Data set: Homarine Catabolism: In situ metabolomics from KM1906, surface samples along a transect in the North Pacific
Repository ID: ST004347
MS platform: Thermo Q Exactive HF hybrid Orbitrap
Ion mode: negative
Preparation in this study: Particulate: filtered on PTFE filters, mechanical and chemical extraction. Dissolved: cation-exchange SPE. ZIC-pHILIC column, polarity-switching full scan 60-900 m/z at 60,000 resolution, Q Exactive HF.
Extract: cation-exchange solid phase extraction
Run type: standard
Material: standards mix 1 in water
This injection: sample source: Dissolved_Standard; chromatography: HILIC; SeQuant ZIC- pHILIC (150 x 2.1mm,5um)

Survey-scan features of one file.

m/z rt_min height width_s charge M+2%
147.066 0.19 1.0e5 8 - -
258.921 0.19 7.4e4 8 - -
157.011 0.20 1.7e5 16 - -
130.930 0.20 1.1e5 27 - -
283.630 0.22 7.4e4 12 - -
116.079 0.23 7.1e4 12 - -
91.021 0.25 4.2e5 30 - -
120.056 0.25 1.8e5 11 - -
65.997 0.25 1.8e5 3 - -
212.876 0.26 1.7e5 24 - -
211.278 0.26 1.6e5 20 - -
181.991 0.28 8.6e4 11 - -
167.057 0.30 1.2e5 17 - -
178.903 0.31 8.5e4 7 - -
337.331 0.31 7.3e4 9 - -
61.017 0.33 1.5e5 13 - -
159.011 0.34 8.2e4 23 - -
95.975 0.34 7.5e4 15 - -
176.895 0.34 5.5e4 9 - -
158.016 0.36 7.7e4 4 - -
82.960 0.37 9.7e4 18 - -
100.003 0.37 9.1e4 18 - -
99.044 0.37 8.9e4 10 - -
105.045 0.37 7.2e4 7 - -
206.163 0.39 9.7e4 45 - -
96.976 0.41 3.2e5 12 - -
93.044 0.41 1.4e5 20 - -
227.160 0.41 1.1e5 12 - -
203.869 0.41 7.3e4 6 - -
65.013 0.42 1.0e5 6 - -
145.086 0.42 9.0e4 24 - -
350.861 0.42 8.4e4 21 - -
283.638 0.42 8.0e4 811 - -
134.035 0.42 6.9e4 8 - -
61.001 0.44 2.8e5 16 - -
128.034 0.44 7.7e4 22 - -
283.630 0.44 6.8e4 23 - -
113.023 0.44 5.6e4 21 - -
78.966 0.45 9.7e4 42 - -
157.050 0.45 5.6e4 11 - -
212.016 0.47 1.3e5 6 - -
238.127 0.48 7.8e4 15 - -
77.968 0.50 1.3e5 13 - -
241.996 0.50 7.8e4 8 - -
111.936 0.50 7.4e4 55 - -
227.155 0.52 9.5e4 10 - -
99.008 0.52 6.7e4 8 - -
158.016 0.53 7.7e4 28 - -
326.188 0.53 7.2e4 16 - -
100.039 0.53 6.5e4 28 - -
96.984 0.55 1.2e5 69 - -
265.157 0.55 6.9e4 26 - -
162.959 0.55 6.4e4 9 - -
109.040 0.56 3.8e5 5 - -
107.035 0.56 3.7e5 5 - -
96.976 0.56 3.5e5 18 - -
91.029 0.56 2.8e5 4 - -
82.040 0.56 2.5e5 6 - -
212.017 0.56 1.4e5 44 - -
68.013 0.56 1.4e5 17 - -
82.029 0.56 1.3e5 5 - -
145.051 0.56 1.3e5 6 - -
92.024 0.56 1.3e5 7 - -
66.009 0.56 9.4e4 9 - -
65.997 0.56 8.9e4 9 - -
189.077 0.56 5.9e4 9 - -
185.010 0.56 5.9e4 6 - -
147.066 0.56 5.6e4 10 - -
120.056 0.58 8.3e4 13 - -
127.075 0.58 6.5e4 6 - -
292.192 0.61 7.3e4 63 - -
164.035 0.61 6.7e4 30 - -
102.063 0.61 6.7e4 9 - -
151.039 0.61 6.5e4 14 - -
165.040 0.64 1.2e5 32 - -
107.933 0.66 5.5e4 8 - -
88.003 0.70 6.0e4 14 - -
227.149 0.72 9.6e4 9 - -
205.867 0.73 8.3e4 70 - -
185.118 0.73 5.6e4 15 - -
143.034 0.77 8.2e4 13 - -
65.013 0.77 5.9e4 7 - -
241.996 0.78 6.8e4 6 - -
188.093 0.78 6.5e4 9 - -
227.057 0.80 8.8e4 68 - -
188.939 0.81 6.5e4 12 - -
95.975 0.81 5.4e4 5 - -
336.899 0.81 5.3e4 11 - -
227.145 0.83 8.3e4 11 - -
175.097 0.83 7.2e4 20 - -
100.003 0.84 6.0e4 15 - -
61.017 0.86 7.5e4 9 - -
285.271 0.86 6.2e4 16 - -
88.047 0.87 6.0e4 14 - -
274.881 0.87 5.3e4 19 - -
126.904 0.90 9.2e4 6 - -
162.960 0.90 5.9e4 6 - -
136.051 0.92 7.3e4 10 - -
326.188 0.92 6.6e4 14 - -
78.918 0.92 6.3e4 19 - -
